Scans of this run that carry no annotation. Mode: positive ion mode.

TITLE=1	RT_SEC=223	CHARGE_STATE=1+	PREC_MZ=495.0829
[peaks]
216.0284 37,
230.0246 13,
234.0387 11,
248.0551 8,
256.0208 38,
270.0356 23,
377.0581 69,
399.0427 2,
417.0506 3,
445.0438 18,
463.0593 10,
477.0715 21,
495.0827 100
//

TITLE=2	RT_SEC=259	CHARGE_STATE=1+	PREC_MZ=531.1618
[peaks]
112.0214 9,
173.0708 100,
277.0637 97,
277.0945 3,
531.1602 21
//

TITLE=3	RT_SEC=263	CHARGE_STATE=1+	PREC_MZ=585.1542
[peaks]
141.0700 4,
155.0857 12,
160.0628 22,
169.1014 4,
173.0707 75,
181.1009 3,
183.1174 17,
197.1325 4,
206.0503 12,
207.1166 14,
223.0312 3,
225.1273 34,
231.0766 3,
243.1379 20,
277.0626 40,
278.0718 32,
293.0583 10,
309.0366 5,
310.0614 12,
342.0154 100,
343.0238 38,
585.1524 14
//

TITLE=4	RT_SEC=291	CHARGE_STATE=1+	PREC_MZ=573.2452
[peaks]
120.0443 4,
137.0053 4,
190.0317 21,
201.0905 8,
272.1764 13,
288.1949 5,
305.1558 4,
390.2031 4,
424.1934 100
//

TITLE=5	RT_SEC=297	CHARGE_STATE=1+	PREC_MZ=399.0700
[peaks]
273.1440 6,
324.0202 21,
325.0297 3,
326.0153 17,
344.0711 8,
346.0700 8,
353.0560 37,
381.0543 100
//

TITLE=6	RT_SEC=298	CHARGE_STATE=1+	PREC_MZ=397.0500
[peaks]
80.9375 4,
80.9920 4,
88.9697 5,
116.0898 4,
120.0044 5,
151.0949 5,
156.1931 5,
351.0459 9,
379.0381 35,
379.3150 21,
388.6689 6,
397.0505 100
//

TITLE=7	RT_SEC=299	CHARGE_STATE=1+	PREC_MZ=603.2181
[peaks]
82.0651 3,
100.0214 9,
105.0698 4,
128.0526 38,
146.0268 17,
159.0802 4,
171.1166 6,
172.0424 38,
181.1010 8,
190.0318 23,
197.1322 5,
325.0669 100,
541.1817 7,
603.2194 4
//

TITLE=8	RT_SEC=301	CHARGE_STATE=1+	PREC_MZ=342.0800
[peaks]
126.0371 3,
128.0328 2,
158.0633 3,
159.0668 3,
160.0426 31,
161.0461 22,
162.0377 31,
163.0414 17,
180.0476 2,
181.0507 4,
183.0464 4,
186.0581 38,
187.0614 44,
188.0529 34,
189.0568 35,
190.0318 22,
191.0351 42,
192.0267 21,
193.0306 35,
223.0443 2,
225.0025 3,
342.0822 100
//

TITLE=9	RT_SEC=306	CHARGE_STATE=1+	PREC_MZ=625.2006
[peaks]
246.0013 41,
269.0722 9,
301.1408 14,
303.0607 6,
347.0489 100,
625.2010 90
//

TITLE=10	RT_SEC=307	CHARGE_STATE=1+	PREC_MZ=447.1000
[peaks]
120.0445 6,
121.0283 6,
137.0055 22,
178.0316 34,
208.0425 100,
220.0409 5,
222.0589 9,
278.0289 6,
354.9341 6,
362.9890 5,
397.0702 5,
415.0775 30,
429.0929 8
//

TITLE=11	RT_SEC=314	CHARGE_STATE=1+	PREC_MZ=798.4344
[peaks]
190.0318 19,
201.0911 7,
272.1764 10,
341.2584 36,
375.2460 73,
424.1935 100
//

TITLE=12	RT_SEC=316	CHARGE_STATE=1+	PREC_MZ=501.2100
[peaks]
216.0445 1,
229.0526 1,
236.9972 2,
248.9980 2,
250.0055 6,
255.0680 3,
263.0134 14,
276.0210 3,
305.0599 1,
311.1310 2,
312.1368 1,
313.1474 1,
319.0753 1,
347.1072 13,
348.1143 1,
359.0336 2,
366.1147 1,
367.1211 5,
402.0897 4,
423.2198 1,
465.2299 17,
501.2062 100
//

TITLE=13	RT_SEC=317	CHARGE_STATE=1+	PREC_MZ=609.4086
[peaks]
120.0439 4,
137.0054 5,
190.0320 19,
201.0907 9,
272.1766 11,
288.1937 4,
305.1562 5,
424.1935 100
//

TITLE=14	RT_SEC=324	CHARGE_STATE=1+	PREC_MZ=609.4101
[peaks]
120.0442 4,
190.0318 20,
201.0902 10,
272.1764 10,
288.1946 4,
305.1560 3,
390.2072 3,
424.1934 100
//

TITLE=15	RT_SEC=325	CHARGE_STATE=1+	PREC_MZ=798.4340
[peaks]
120.0442 4,
137.0053 5,
175.0865 6,
190.0317 19,
201.0904 10,
272.1766 10,
288.1954 5,
305.1564 3,
341.2586 40,
375.2463 81,
424.1937 100
//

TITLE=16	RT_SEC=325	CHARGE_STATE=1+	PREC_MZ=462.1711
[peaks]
261.1053 1,
292.0367 1,
299.9967 1,
306.0179 1,
310.0900 4,
320.0353 20,
332.0712 2,
348.0661 13,
349.0747 21,
350.0851 1,
462.1705 100
//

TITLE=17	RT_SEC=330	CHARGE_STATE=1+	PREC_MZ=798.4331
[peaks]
120.0444 3,
137.0058 4,
175.0867 5,
190.0318 20,
201.0903 8,
272.1769 11,
288.1947 4,
341.2582 35,
375.2462 76,
390.2069 3,
424.1934 100
//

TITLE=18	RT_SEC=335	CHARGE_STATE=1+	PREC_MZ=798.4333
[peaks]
137.0051 3,
190.0319 20,
201.0909 9,
272.1759 13,
341.2585 26,
375.2458 51,
424.1935 100
//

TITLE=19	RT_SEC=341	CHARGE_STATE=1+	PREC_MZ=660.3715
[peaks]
120.0442 4,
137.0053 4,
190.0318 21,
201.0905 8,
272.1765 10,
288.1956 4,
305.1566 4,
390.2062 3,
424.1934 100
//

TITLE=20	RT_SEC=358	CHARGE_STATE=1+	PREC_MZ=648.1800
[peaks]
167.1069 2,
328.0876 1,
333.8554 2,
378.0473 2,
412.0067 17,
430.0825 2,
438.0244 6,
451.0302 3,
494.0814 8,
542.1267 3,
557.6100 2,
594.1985 6,
612.2089 18,
648.1849 100
//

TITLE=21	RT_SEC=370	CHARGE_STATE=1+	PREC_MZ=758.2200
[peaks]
91.0572 38,
149.0453 14,
167.0552 44,
221.0838 4,
225.0426 23,
239.0940 27,
281.0506 12,
283.0304 4,
285.0094 12,
299.0608 100,
344.9761 18,
355.0688 12,
359.0284 38,
415.0383 14,
429.0874 14,
503.1076 7
//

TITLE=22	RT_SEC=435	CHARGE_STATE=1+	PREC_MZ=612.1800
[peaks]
91.0573 100,
93.0541 6,
149.0450 17,
167.0558 29,
221.0842 6,
239.0945 45,
240.0959 14,
241.0925 19,
285.0077 55,
286.0084 26,
287.0065 38,
299.0613 39,
300.0620 16,
301.0587 34,
305.0195 5,
346.9754 6,
355.0690 43,
356.0716 30,
357.0672 88,
375.0805 5,
417.0381 5,
420.9897 13
//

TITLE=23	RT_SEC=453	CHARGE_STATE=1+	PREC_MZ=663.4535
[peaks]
327.0773 32,
383.1399 48,
439.2028 69,
495.2650 100,
551.3272 38,
607.3906 23,
663.4504 4
//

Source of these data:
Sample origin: Pseudomonas
MS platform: Q Exactive
This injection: fraction: 15
Study: Fractions Pseudomonas
MassIVE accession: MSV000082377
